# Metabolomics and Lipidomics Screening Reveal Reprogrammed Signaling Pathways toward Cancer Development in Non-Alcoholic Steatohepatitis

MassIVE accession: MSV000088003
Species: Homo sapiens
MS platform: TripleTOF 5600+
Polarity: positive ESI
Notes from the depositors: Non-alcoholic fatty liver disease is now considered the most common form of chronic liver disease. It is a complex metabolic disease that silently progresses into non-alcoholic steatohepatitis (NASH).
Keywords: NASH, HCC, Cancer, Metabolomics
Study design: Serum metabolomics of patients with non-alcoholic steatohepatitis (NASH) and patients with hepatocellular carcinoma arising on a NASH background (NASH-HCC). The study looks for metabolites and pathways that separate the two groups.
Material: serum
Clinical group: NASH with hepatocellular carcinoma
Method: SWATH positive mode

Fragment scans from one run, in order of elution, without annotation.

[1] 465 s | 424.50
Peak,MZ,Relative intensity
1,87.044,4
2,89.060,24
3,103.040,7
4,133.087,40
5,147.067,4
6,175.097,4
7,177.114,22
8,221.141,6
9,235.118,4
10,314.137,4
11,327.201,4
12,332.143,13
13,352.054,5
14,371.231,6
15,384.080,11
16,385.081,5
17,406.064,4
18,409.179,8
19,415.257,100
20,416.259,34
21,417.267,5
22,419.758,5

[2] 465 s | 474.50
Peak,MZ,Relative intensity
1,103.040,6
2,133.087,4
3,147.067,5
4,332.143,9
5,341.021,8
6,397.208,7
7,429.089,6
8,443.212,12
9,445.121,7
10,451.217,11
11,453.211,100
12,454.217,35
13,455.242,22
14,456.233,5
15,460.242,24
16,461.244,8
17,462.276,5
18,465.195,14
19,467.193,34
20,468.191,8
21,469.195,7
22,472.277,6

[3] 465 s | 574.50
Peak,MZ,Relative intensity
1,156.021,14
2,167.026,32
3,277.030,26
4,324.055,55
5,332.139,35
6,354.121,40
7,368.047,14
8,370.095,18
9,374.038,13
10,390.008,13
11,396.041,100
12,397.042,18
13,543.305,23
14,551.212,28
15,555.050,67
16,555.294,16
17,556.067,19
18,557.254,19
19,560.320,44
20,565.282,13
21,569.238,13
22,571.273,35

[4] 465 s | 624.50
Peak,MZ,Relative intensity
1,120.081,19
2,175.120,12
3,284.089,20
4,302.100,20
5,403.161,20
6,431.158,25
7,445.253,60
8,446.258,16
9,544.244,24
10,562.255,17
11,574.298,65
12,575.297,24
13,594.789,12
14,603.794,100
15,604.294,92
16,604.798,73
17,605.301,27
18,614.785,71
19,615.286,62
20,615.789,27
21,616.292,13
22,622.772,39

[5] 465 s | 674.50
Peak,MZ,Relative intensity
1,274.107,4
2,314.131,4
3,332.143,53
4,333.148,14
5,354.125,100
6,355.129,23
7,370.099,71
8,428.142,5
9,445.255,16
10,446.155,8
11,574.297,19
12,575.300,5
13,593.218,5
14,645.336,43
15,646.332,14
16,647.344,5
17,649.367,5
18,657.267,5
19,666.387,6
20,666.811,5
21,667.412,4
22,668.362,4

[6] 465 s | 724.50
Peak,MZ,Relative intensity
1,354.119,3
2,370.098,100
3,371.100,25
4,372.098,12
5,603.794,4
6,604.297,4
7,614.785,4
8,685.433,4
9,701.247,10
10,703.304,4
11,705.407,3
12,705.794,5
13,706.291,9
14,706.795,3
15,707.414,14
16,708.420,5
17,709.430,3
18,710.416,4
19,713.777,4
20,714.276,3
21,717.298,4
22,721.405,3

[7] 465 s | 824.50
Peak,MZ,Relative intensity
1,289.933,42
2,796.503,70
3,800.339,33
4,803.437,30
5,804.459,58
6,806.811,85
7,807.305,100
8,807.807,43
9,808.500,98
10,809.502,78
11,809.812,53
12,810.306,52
13,816.461,57
14,817.800,65
15,818.310,35
16,818.482,97
17,818.810,36
18,819.313,31
19,819.474,34
20,820.328,36
21,820.493,68
22,821.493,33

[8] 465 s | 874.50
Peak,MZ,Relative intensity
1,274.089,20
2,289.924,23
3,768.843,37
4,769.350,37
5,769.850,16
6,779.849,29
7,838.498,87
8,839.497,45
9,850.435,21
10,852.520,20
11,852.797,16
12,854.504,69
13,855.505,26
14,859.286,23
15,860.019,17
16,860.479,100
17,861.493,39
18,863.493,28
19,864.470,36
20,865.460,38
21,867.503,18
22,868.845,22

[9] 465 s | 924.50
Peak,MZ,Relative intensity
1,289.931,29
2,768.861,30
3,798.834,27
4,902.484,23
5,903.514,27
6,903.943,22
7,904.466,36
8,905.545,51
9,906.514,100
10,907.427,26
11,907.493,22
12,908.225,24
13,908.462,22
14,908.520,43
15,909.449,29
16,909.859,24
17,910.480,25
18,915.483,21
19,918.842,32
20,920.458,32
21,920.884,37
22,921.267,30

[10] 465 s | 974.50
Peak,MZ,Relative intensity
1,289.930,8
2,332.141,100
3,333.146,20
4,663.280,10
5,664.285,7
6,949.578,13
7,950.571,15
8,953.515,26
9,953.854,30
10,954.183,27
11,954.513,27
12,954.849,12
13,959.562,8
14,961.183,10
15,961.512,12
16,965.559,8
17,967.183,16
18,967.518,26
19,967.863,11
20,968.194,16
21,971.557,25
22,972.565,20

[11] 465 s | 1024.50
Peak,MZ,Relative intensity
1,1003.500,3
2,1003.563,3
3,1004.529,3
4,1005.533,6
5,1006.559,3
6,1019.525,2
7,1020.513,100
8,1021.508,52
9,1022.513,19

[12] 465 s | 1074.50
Peak,MZ,Relative intensity
1,740.289,37
2,741.282,34
3,852.332,18
4,869.321,39
5,926.360,23
6,927.362,18
7,1056.601,23
8,1057.436,23
9,1058.450,100
10,1058.518,21
11,1058.636,29
12,1059.457,79
13,1059.607,18
14,1060.503,28
15,1060.615,41
16,1061.441,20
17,1061.645,30
18,1063.504,24
19,1064.488,19
20,1068.512,21
21,1070.607,29
22,1072.591,30

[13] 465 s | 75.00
Peak,MZ,Relative intensity
1,51.021,2
2,53.000,10
3,53.040,3
4,55.057,3
5,56.046,7
6,58.065,6
7,59.050,100
8,60.048,10
9,60.081,4
10,61.039,22
11,69.045,19
12,72.080,7
13,73.064,6

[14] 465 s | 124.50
Peak,MZ,Relative intensity
1,51.024,7
2,58.065,69
3,59.051,16
4,59.072,33
5,65.038,17
6,70.063,11
7,72.081,9
8,73.064,10
9,77.038,21
10,79.054,14
11,84.045,9
12,91.054,11
13,93.070,6
14,104.054,7
15,105.033,6
16,106.064,17
17,107.074,8
18,109.010,7
19,115.052,6
20,117.060,9
21,118.085,100
22,121.027,12

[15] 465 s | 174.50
Peak,MZ,Relative intensity
1,73.065,33
2,79.054,24
3,81.070,26
4,84.960,25
5,93.065,24
6,133.065,29
7,135.044,36
8,138.068,40
9,139.074,35
10,147.055,30
11,148.059,30
12,149.025,63
13,155.066,39
14,157.095,32
15,158.070,30
16,161.095,27
17,162.055,25
18,162.112,100
19,163.040,23
20,163.069,27
21,163.119,34
22,170.097,26

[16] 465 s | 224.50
Peak,MZ,Relative intensity
1,93.071,9
2,118.066,11
3,121.068,12
4,129.071,12
5,133.103,11
6,134.061,100
7,135.068,17
8,145.099,10
9,147.058,16
10,149.025,52
11,159.070,15
12,160.078,16
13,161.098,12
14,162.057,14
15,165.056,13
16,173.091,15
17,177.056,10
18,188.072,27
19,205.159,55
20,217.105,11
21,219.175,14
22,220.180,17

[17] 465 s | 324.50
Peak,MZ,Relative intensity
1,189.047,2
2,191.062,2
3,203.063,5
4,204.070,5
5,205.077,6
6,231.057,15
7,232.060,12
8,245.108,20
9,246.112,7
10,268.144,5
11,273.091,2
12,286.137,2
13,288.151,28
14,289.154,8
15,294.125,8
16,295.127,2
17,314.129,100
18,315.134,47
19,316.138,5

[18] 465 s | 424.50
Peak,MZ,Relative intensity
1,87.044,5
2,89.059,23
3,103.038,8
4,131.071,4
5,133.086,36
6,177.113,19
7,221.138,7
8,265.166,4
9,314.135,5
10,327.200,6
11,332.142,11
12,371.229,5
13,384.079,15
14,406.057,5
15,409.183,14
16,411.228,5
17,415.254,100
18,416.258,27
19,417.264,7
20,419.259,5
21,419.759,7
22,421.172,4

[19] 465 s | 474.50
Peak,MZ,Relative intensity
1,103.039,5
2,133.087,5
3,147.067,5
4,332.140,8
5,341.021,7
6,397.207,5
7,443.212,12
8,445.117,8
9,451.217,15
10,453.211,100
11,454.215,26
12,455.240,29
13,456.240,6
14,459.292,5
15,460.241,28
16,461.244,8
17,462.289,4
18,465.196,14
19,467.189,36
20,468.193,8
21,469.193,7
22,472.275,6

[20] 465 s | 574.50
Peak,MZ,Relative intensity
1,156.023,11
2,167.027,29
3,241.041,11
4,245.053,11
5,277.031,22
6,324.058,50
7,332.143,26
8,354.121,29
9,374.041,10
10,390.013,13
11,396.045,100
12,397.046,23
13,543.299,14
14,551.214,17
15,555.055,57
16,556.060,16
17,557.057,11
18,557.261,17
19,560.319,28
20,561.323,12
21,565.287,17
22,571.266,22

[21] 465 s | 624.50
Peak,MZ,Relative intensity
1,120.081,18
2,284.090,20
3,302.101,16
4,403.164,20
5,421.175,10
6,431.159,21
7,445.254,53
8,446.258,15
9,516.247,10
10,544.246,20
11,562.255,15
12,574.297,56
13,575.302,21
14,603.792,87
15,604.293,100
16,604.797,71
17,605.296,25
18,610.320,9
19,614.785,56
20,615.282,48
21,615.782,18
22,622.771,38

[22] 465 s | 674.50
Peak,MZ,Relative intensity
1,274.107,5
2,314.132,9
3,332.144,100
4,333.148,64
5,334.141,4
6,354.126,56
7,355.128,14
8,370.099,46
9,428.143,4
10,445.256,17
11,446.156,8
12,574.299,16
13,575.218,4
14,575.301,5
15,593.224,6
16,645.337,34
17,646.341,13
18,657.289,4
19,666.390,5
20,666.814,6
21,667.318,4
22,671.346,5

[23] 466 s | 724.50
Peak,MZ,Relative intensity
1,354.118,3
2,370.095,100
3,371.097,25
4,372.093,12
5,603.789,3
6,685.428,5
7,701.229,7
8,701.291,4
9,702.274,5
10,703.295,3
11,705.786,11
12,706.290,9
13,706.786,3
14,707.400,13
15,708.414,6
16,709.423,3
17,713.775,5
18,714.277,4
19,715.283,3
20,716.770,3
21,717.289,6
22,721.390,3

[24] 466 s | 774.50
Peak,MZ,Relative intensity
1,274.101,3
2,445.251,10
3,460.166,4
4,574.295,11
5,632.215,3
6,645.331,19
7,646.338,8
8,675.811,6
9,676.312,5
10,686.810,3
11,753.404,3
12,758.415,16
13,759.423,8
14,759.834,6
15,761.274,5
16,765.397,3
17,767.422,4
18,768.848,100
19,769.350,83
20,769.852,73
21,770.354,25
22,770.860,5

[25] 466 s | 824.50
Peak,MZ,Relative intensity
1,289.926,22
2,551.501,22
3,801.332,26
4,801.821,36
5,804.455,24
6,805.302,24
7,806.798,100
8,807.307,77
9,807.812,38
10,808.308,30
11,808.491,91
12,809.812,43
13,810.308,39
14,811.459,28
15,814.345,28
16,816.467,25
17,817.809,30
18,818.297,29
19,818.477,72
20,818.792,22
21,821.333,24
22,821.465,26

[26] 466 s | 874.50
Peak,MZ,Relative intensity
1,686.815,23
2,768.849,27
3,769.360,41
4,779.841,21
5,780.340,23
6,836.503,24
7,838.513,34
8,839.502,22
9,852.256,18
10,852.516,21
11,854.504,46
12,855.510,21
13,860.491,100
14,861.507,51
15,862.506,18
16,863.445,17
17,864.477,47
18,865.439,24
19,866.451,34
20,867.465,18
21,868.522,20
22,874.503,19

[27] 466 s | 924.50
Peak,MZ,Relative intensity
1,289.927,50
2,675.818,44
3,799.340,40
4,905.497,82
5,905.570,49
6,906.252,58
7,906.505,100
8,907.362,44
9,908.454,47
10,908.494,56
11,909.022,49
12,909.546,47
13,913.325,58
14,914.428,53
15,916.187,80
16,916.811,45
17,917.463,44
18,917.577,42
19,920.522,76
20,921.424,40
21,921.571,52
22,922.503,40

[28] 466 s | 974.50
Peak,MZ,Relative intensity
1,332.140,57
2,950.587,28
3,953.512,56
4,953.848,72
5,954.186,67
6,954.514,33
7,954.846,18
8,955.526,15
9,959.579,18
10,961.188,20
11,961.499,21
12,963.413,19
13,965.563,20
14,966.499,15
15,967.192,20
16,967.518,45
17,967.869,19
18,968.194,15
19,968.519,23
20,971.547,100
21,972.567,30
22,974.499,17

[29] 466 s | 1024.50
Peak,MZ,Relative intensity
1,1002.552,2
2,1003.527,7
3,1004.539,5
4,1005.544,5
5,1006.544,3
6,1020.510,100
7,1021.513,53
8,1022.516,18

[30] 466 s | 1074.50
Peak,MZ,Relative intensity
1,289.929,23
2,740.292,50
3,741.313,26
4,869.300,45
5,870.332,32
6,926.357,38
7,1053.541,36
8,1053.863,39
9,1056.584,29
10,1057.564,37
11,1058.470,100
12,1058.615,32
13,1059.479,95
14,1060.495,43
15,1060.658,38
16,1061.663,51
17,1063.868,23
18,1064.461,48
19,1065.492,36
20,1069.463,28
21,1070.599,28
22,1072.640,32
